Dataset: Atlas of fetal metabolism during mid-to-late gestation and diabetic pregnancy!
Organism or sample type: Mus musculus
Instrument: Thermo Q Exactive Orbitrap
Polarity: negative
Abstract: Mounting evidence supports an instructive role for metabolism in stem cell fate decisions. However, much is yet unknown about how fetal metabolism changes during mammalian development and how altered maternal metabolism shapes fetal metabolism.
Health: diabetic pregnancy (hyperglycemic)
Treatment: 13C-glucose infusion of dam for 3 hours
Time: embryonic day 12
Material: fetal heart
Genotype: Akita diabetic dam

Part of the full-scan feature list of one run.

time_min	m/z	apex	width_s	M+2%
0.26	182.9786	5.7e4	44	-
0.54	182.9817	2.6e4	41	-
0.60	182.9298	5.5e4	31	-
0.60	182.8959	4.3e4	34	-
0.60	182.9453	3.7e4	27	-
0.60	166.0303	3.0e4	64	-
0.60	97.0278	9.2e3	51	-
0.60	201.1115	8.2e3	24	-
0.66	169.9607	8.9e3	30	-
0.71	195.0496	8.9e3	61	-
0.71	269.1016	8.7e3	65	-
0.71	400.0248	8.3e3	41	-
0.77	185.0267	1.8e4	24	-
0.83	183.0280	6.0e4	14	-
0.83	184.9943	1.4e4	48	-
0.83	213.1479	1.1e4	54	-
0.83	392.0295	9.1e3	51	-
0.89	167.0520	2.9e4	31	-
0.89	272.9203	8.8e3	58	-
0.94	491.9878	8.6e3	41	-
0.94	215.0545	8.5e3	51	-
1.00	184.9661	1.0e5	38	-
1.00	182.9274	3.3e4	17	-
1.00	166.0600	2.9e4	38	-
1.00	228.1240	8.4e3	44	-
1.00	183.1606	8.3e3	34	-
1.05	182.9925	7.8e4	48	-
1.05	166.0642	2.0e4	30	-
1.05	181.0849	9.7e3	58	-
1.11	106.9420	2.1e4	23	-
1.11	213.0140	8.9e3	61	-
1.17	182.8970	6.3e4	17	-
1.17	184.9526	4.0e4	41	-
1.17	167.0521	3.3e4	16	-
1.17	184.9683	2.7e4	23	-
1.17	123.9003	1.1e4	61	-
1.22	182.9546	1.5e5	33	-
1.22	182.9557	1.4e5	16	-
1.22	184.9324	4.1e4	71	-
1.22	166.0456	3.2e4	58	-
